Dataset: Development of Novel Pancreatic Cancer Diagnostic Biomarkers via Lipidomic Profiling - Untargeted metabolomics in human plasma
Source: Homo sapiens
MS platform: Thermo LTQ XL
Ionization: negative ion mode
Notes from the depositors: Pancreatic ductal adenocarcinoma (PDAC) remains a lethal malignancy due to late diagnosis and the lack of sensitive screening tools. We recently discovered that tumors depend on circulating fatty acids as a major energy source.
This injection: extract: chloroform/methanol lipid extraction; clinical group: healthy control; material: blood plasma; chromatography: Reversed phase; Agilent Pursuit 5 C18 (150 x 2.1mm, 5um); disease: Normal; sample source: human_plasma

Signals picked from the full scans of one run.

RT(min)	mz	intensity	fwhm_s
8.72	257.2	2.1e4	12
8.82	159.0	3.1e4	66
8.83	803.6	6.6e4	9
8.87	829.6	3.1e4	16
8.94	163.0	1.5e4	23
8.98	251.1	1.3e4	8
9.01	832.6	1.1e5	17
9.01	129.0	2.8e4	25
9.01	111.0	2.1e4	25
9.01	103.0	1.9e4	9
9.02	91.0	2.9e4	41
9.15	855.7	4.8e4	15
9.22	638.6	2.3e4	7
9.25	219.0	1.7e4	7
9.36	257.2	2.4e4	59
9.37	201.1	3.8e4	64
9.38	243.2	2.7e4	59
9.41	173.1	8.8e4	68
9.42	187.1	5.2e4	27
9.46	271.2	2.1e4	14
9.47	238.9	2.0e4	11
9.52	690.6	3.4e4	10
9.52	293.2	2.1e4	27
9.53	159.1	3.3e4	52
9.74	139.0	2.4e4	43
9.75	91.0	3.1e4	16
9.78	215.2	2.7e4	68
9.81	187.1	4.7e4	39
9.81	293.2	2.4e4	24
9.92	157.0	3.7e4	64
9.93	229.2	3.3e4	66
10.04	238.9	3.2e4	35
10.05	113.0	7.2e5	65
10.05	181.0	1.3e5	58
10.05	249.0	1.2e5	57
10.05	103.0	9.5e4	33
10.05	130.0	7.9e4	38
10.05	316.9	4.5e4	53
10.05	105.0	2.9e4	36
10.05	170.9	2.2e4	14
10.10	175.0	4.3e4	57
10.20	243.2	2.3e4	10
10.30	163.0	1.3e4	12
10.30	115.1	1.2e4	6
10.33	831.7	5.3e4	16
10.34	858.7	5.2e4	19
10.39	857.7	9.8e4	19
10.39	859.7	1.4e4	11
10.43	91.0	3.5e4	26
10.43	111.0	1.8e4	13
10.63	138.0	2.5e4	20
10.63	131.1	2.0e4	28
10.64	243.2	2.0e4	17
10.64	257.2	1.9e4	8
10.66	293.2	2.1e4	9
10.67	157.0	3.2e4	148
10.67	215.2	2.2e4	15
10.80	666.6	6.1e4	12
10.80	656.6	2.5e4	9
10.81	692.6	7.8e4	13
10.81	683.6	2.6e4	10
10.92	682.6	3.9e4	14
10.99	215.2	2.3e4	6
11.11	139.0	2.4e4	5
11.17	105.0	3.8e4	26
11.17	170.9	2.8e4	23
11.21	692.6	3.2e4	9
11.21	682.6	2.9e4	6
11.28	201.1	3.6e4	57
11.34	293.2	2.0e4	18
11.41	845.7	2.8e4	13
11.41	139.0	2.3e4	5
11.42	229.2	3.1e4	52
11.42	257.2	2.3e4	23
11.61	138.0	2.6e4	5
11.61	243.2	2.6e4	29
11.61	215.2	2.5e4	27
11.73	139.0	2.6e4	14
11.83	680.6	5.9e4	13
11.86	316.9	7.0e4	52
11.86	670.6	6.3e4	13
12.03	105.0	4.1e4	48
12.15	242.9	4.0e4	62
12.15	306.9	3.3e4	40
12.15	170.9	3.2e4	49
12.38	243.2	2.3e4	12
12.46	859.7	4.0e4	17
12.48	138.0	2.0e4	10
12.59	215.2	2.5e4	29
12.59	257.2	2.4e4	25
12.60	159.1	2.9e4	15
12.65	201.1	3.7e4	59
12.65	229.2	3.3e4	54
12.65	145.1	3.1e4	60
12.65	243.2	2.5e4	13
12.98	694.6	1.1e5	14
12.98	684.6	7.6e4	16
12.98	711.6	3.1e4	8
13.44	159.1	2.8e4	21
13.44	157.0	2.7e4	60
13.44	229.2	2.4e4	34
13.91	229.2	2.4e4	5
13.97	145.1	3.0e4	68
13.97	201.1	3.0e4	94
13.98	187.1	3.6e4	238
14.09	119.9	3.1e4	19
14.10	229.2	2.6e4	8
14.42	229.2	2.3e4	10
14.56	139.0	2.5e4	23
14.71	145.1	2.5e4	9
14.84	384.9	2.4e4	9
15.02	130.9	3.4e4	177
15.02	119.9	2.8e4	11
15.21	119.9	2.9e4	14
15.25	384.9	2.5e4	8
15.38	145.1	2.2e4	7
15.79	229.2	2.5e4	11
16.09	145.1	2.4e4	5
16.21	384.9	2.3e4	5
16.41	384.9	3.1e4	19
17.04	228.9	2.6e4	5
17.06	119.9	8.6e4	19
17.06	139.0	4.1e4	37
17.07	147.0	1.7e5	19
17.07	62.0	4.0e4	11
17.37	249.0	4.2e5	12
17.37	316.9	1.9e5	11
17.37	238.9	1.4e5	20
17.37	306.9	9.1e4	16
17.37	105.0	8.3e4	25
17.37	384.9	8.0e4	7
17.37	170.9	7.9e4	26
17.41	295.0	1.3e5	13
17.41	310.9	1.1e5	23
17.41	362.9	7.3e4	9
17.41	378.9	6.3e4	9
17.48	227.0	3.0e5	13
17.50	159.0	5.8e5	10
17.50	288.9	2.3e5	5
17.50	273.0	1.3e5	4
17.50	148.9	1.2e5	8
17.50	216.9	9.5e4	11
17.50	161.0	9.3e4	7
17.52	304.9	1.1e5	6
17.53	191.9	7.7e4	22
17.55	232.9	1.1e5	36
17.67	91.0	3.1e5	7
17.67	147.0	1.8e5	48
17.77	91.0	4.5e5	3
17.77	119.9	1.2e5	47
17.80	344.0	6.5e4	30
17.90	91.0	3.4e5	10
18.24	205.0	6.4e4	50
18.34	91.0	6.8e5	12
18.50	91.0	7.3e5	6
18.78	91.0	8.5e5	3
18.97	91.0	8.3e5	7
18.97	232.9	7.3e4	26
19.25	91.0	1.4e6	4
19.38	91.0	8.2e5	5
19.40	173.1	5.9e4	11
19.60	205.0	5.5e4	3
19.67	91.0	7.9e5	3
19.84	91.0	1.6e6	3
19.90	91.0	8.1e5	2
